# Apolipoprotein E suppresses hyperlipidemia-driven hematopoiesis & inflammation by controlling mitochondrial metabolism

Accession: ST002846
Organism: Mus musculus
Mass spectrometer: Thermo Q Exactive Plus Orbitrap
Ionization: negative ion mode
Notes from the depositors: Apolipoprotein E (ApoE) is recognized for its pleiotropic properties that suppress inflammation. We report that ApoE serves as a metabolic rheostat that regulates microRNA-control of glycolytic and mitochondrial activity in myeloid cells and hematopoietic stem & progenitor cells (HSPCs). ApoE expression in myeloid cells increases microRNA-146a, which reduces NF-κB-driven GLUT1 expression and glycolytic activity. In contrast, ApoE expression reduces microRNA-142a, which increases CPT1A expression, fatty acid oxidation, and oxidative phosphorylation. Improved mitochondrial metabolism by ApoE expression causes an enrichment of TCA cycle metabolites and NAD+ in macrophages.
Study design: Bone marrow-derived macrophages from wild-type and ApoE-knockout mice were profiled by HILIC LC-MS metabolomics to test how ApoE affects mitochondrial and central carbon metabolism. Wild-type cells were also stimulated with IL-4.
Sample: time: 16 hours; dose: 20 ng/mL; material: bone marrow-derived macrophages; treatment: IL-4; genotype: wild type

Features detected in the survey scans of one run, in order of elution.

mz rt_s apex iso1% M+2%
253.1216 390 6.4e4 - -
313.1661 390 6.3e4 - -
61.0203 390 5.5e4 - -
96.9698 392 2.4e5 - -
135.0316 392 8.8e4 - -
251.0690 392 7.4e4 - -
311.1506 392 5.1e4 - -
160.0618 392 5.1e4 - -
170.8334 394 2.5e5 - -
202.0263 394 1.8e5 - -
172.8302 394 1.4e5 - -
167.0717 394 1.3e5 - -
97.0659 394 7.3e4 - -
98.9669 394 7.0e4 - -
156.9449 394 6.8e4 - -
158.9393 396 1.1e6 - -
189.8618 396 3.3e5 - -
126.9053 396 3.1e5 - -
91.0303 396 2.6e5 - -
526.1656 396 2.0e5 - -
193.8543 396 1.1e5 - -
323.0119 396 8.5e4 - -
160.9079 396 6.2e4 - -
223.0808 396 5.2e4 - -
255.0889 396 4.9e4 - -
159.9395 397 4.8e5 - -
285.0378 397 2.8e5 - -
191.8585 397 2.4e5 - -
161.9359 397 2.3e5 - -
257.1762 397 2.1e5 - -
165.0196 397 1.6e5 - -
105.0193 397 1.2e5 - -
287.0347 397 8.7e4 - -
190.8596 397 6.9e4 - -
139.0515 397 5.0e4 - -
324.0861 397 4.9e4 - -
148.0441 397 4.8e4 - -
163.0243 399 1.8e5 - -
253.0755 399 1.8e5 - -
178.0184 399 1.2e5 - -
193.0332 399 1.2e5 - -
321.0148 399 1.1e5 - -
115.0210 399 7.2e4 - -
142.9251 399 5.5e4 - -
178.0513 401 6.1e5 11 -
137.9915 401 3.5e5 - -
271.1190 401 2.4e5 - -
199.0090 401 1.5e5 - -
204.9427 401 1.3e5 - -
309.1019 401 1.1e5 - -
139.9874 401 1.0e5 - -
137.0247 401 9.7e4 - -
373.1511 401 9.2e4 - -
242.9615 401 8.5e4 - -
315.1454 401 6.9e4 - -
107.0216 401 6.9e4 - -
137.9870 401 6.8e4 - -
147.0280 401 6.7e4 - -
135.9454 401 5.8e4 - -
144.0458 401 5.6e4 - -
267.0160 401 5.3e4 - -
165.0386 402 6.6e5 - -
233.0456 402 6.5e5 - -
285.1348 402 5.0e5 16 -
175.0208 402 2.4e5 - -
271.1554 402 2.1e5 - -
174.0244 402 1.8e5 - -
173.0244 402 1.6e5 - -
203.0350 402 1.5e5 - -
190.0383 402 1.3e5 - -
196.0290 402 1.3e5 - -
252.9980 402 1.1e5 - -
231.0663 402 1.0e5 - -
235.9739 402 9.7e4 - -
373.0811 402 9.6e4 - -
198.0888 402 7.8e4 - -
317.1418 402 6.9e4 - -
296.0089 402 6.6e4 - -
224.0091 402 6.2e4 - -
297.0051 402 5.8e4 - -
61.0200 402 5.5e4 - -
192.8567 402 5.4e4 - -
217.0351 404 7.8e5 - -
262.0384 404 6.9e5 - -
263.0348 404 5.9e5 - -
103.0401 404 5.0e5 - -
232.0492 404 4.2e5 - -
261.0420 404 4.1e5 - -
161.8425 404 3.3e5 - -
164.0423 404 3.0e5 - -
131.0138 404 3.0e5 - -
159.8455 404 2.8e5 - -
103.0246 404 2.5e5 - -
130.0175 404 2.3e5 - -
216.0389 404 1.8e5 - -
208.9912 404 1.6e5 - -
191.0350 404 1.3e5 - -
225.0055 404 1.3e5 - -
260.0457 404 1.2e5 - -
172.0282 404 1.2e5 - -
306.0458 404 9.6e4 - -
192.0352 404 7.1e4 - -
235.0420 404 6.6e4 - -
169.0702 404 6.5e4 - -
230.0700 404 6.4e4 - -
258.9758 404 6.2e4 - -
234.0454 404 6.1e4 - -
149.0245 404 5.5e4 - -
168.8324 406 1.2e6 - -
170.8295 406 1.7e5 - -
202.0387 406 1.1e5 - -
217.0505 406 9.5e4 - -
231.0528 406 8.9e4 - -
120.9772 406 7.8e4 - -
119.0315 406 6.6e4 - -
216.0542 406 6.4e4 - -
186.1139 406 5.6e4 - -
257.1399 407 6.4e5 - -
164.9842 407 4.4e5 - -
91.0303 407 2.3e5 - -
188.0931 407 1.7e5 - -
225.0902 407 1.5e5 - -
287.1504 407 1.5e5 - -
207.9948 407 1.2e5 - -
247.0612 407 1.1e5 - -
119.0310 407 8.3e4 - -
329.1613 407 8.3e4 - -
246.0648 407 7.2e4 - -
301.1299 407 7.2e4 - -
203.9464 407 6.6e4 - -
60.0199 407 6.3e4 - -
94.9252 409 1.3e6 - -
108.9020 409 1.2e6 - -
162.8397 409 1.1e6 - -
116.9727 409 1.1e6 - -
139.9978 409 8.9e5 - -
132.9004 409 8.5e5 - -
120.0352 409 6.8e5 - -
168.0669 409 6.8e5 - -
132.9466 409 6.2e5 - -
217.0115 409 4.1e5 14 37
197.8082 409 3.9e5 - -
195.8111 409 3.2e5 - -
118.9697 409 2.8e5 - -
163.9879 409 2.7e5 - -
192.9589 409 2.7e5 - -
153.8688 409 2.7e5 - -
176.0390 409 2.4e5 - -
315.1818 409 2.4e5 - -
152.9369 409 2.4e5 - -
243.1604 409 2.3e5 - -
180.8599 409 2.2e5 - -
218.9714 409 2.2e5 - -
155.9114 409 2.2e5 - -
176.9813 409 2.0e5 - -
174.8612 409 2.0e5 - -
199.8053 409 2.0e5 - -
197.0226 409 1.9e5 - -
177.8603 409 1.9e5 - -
181.0509 409 1.9e5 - -
155.8659 409 1.8e5 - -
154.9340 409 1.8e5 - -
278.9382 409 1.8e5 - -
357.0623 409 1.8e5 - -
204.0436 409 1.8e5 - -
225.9996 409 1.7e5 - -
301.1661 409 1.6e5 - -
178.8594 409 1.6e5 - -
284.0052 409 1.4e5 - -
357.1564 409 1.3e5 - -
176.8593 409 1.2e5 - -
182.8619 409 1.2e5 - -
199.0010 409 1.2e5 - -
139.0013 409 1.2e5 - -
216.0150 409 1.1e5 - -
166.8608 409 1.1e5 - -
257.0590 409 1.1e5 - -
179.8607 409 1.0e5 - -
178.9785 409 9.3e4 - -
194.9559 409 8.9e4 - -
223.0745 409 8.1e4 - -
158.8470 409 7.9e4 - -
182.8569 409 7.6e4 - -
199.0196 409 6.8e4 - -
98.9668 409 5.8e4 - -
243.9714 409 5.1e4 - -
132.8866 411 8.0e5 - -
130.9575 411 7.6e5 - -
199.9646 411 4.7e5 - -
96.9221 411 2.4e5 - -
168.8580 411 1.0e5 - -
152.8839 411 8.7e4 - -
220.9683 411 6.9e4 - -
184.8319 411 6.8e4 - -
182.8347 411 6.1e4 - -
200.9610 412 1.0e6 21 32
94.9906 412 8.9e5 - -
173.9682 412 8.1e5 - -
217.9752 412 8.7e4 - -
277.9420 412 7.8e4 - -
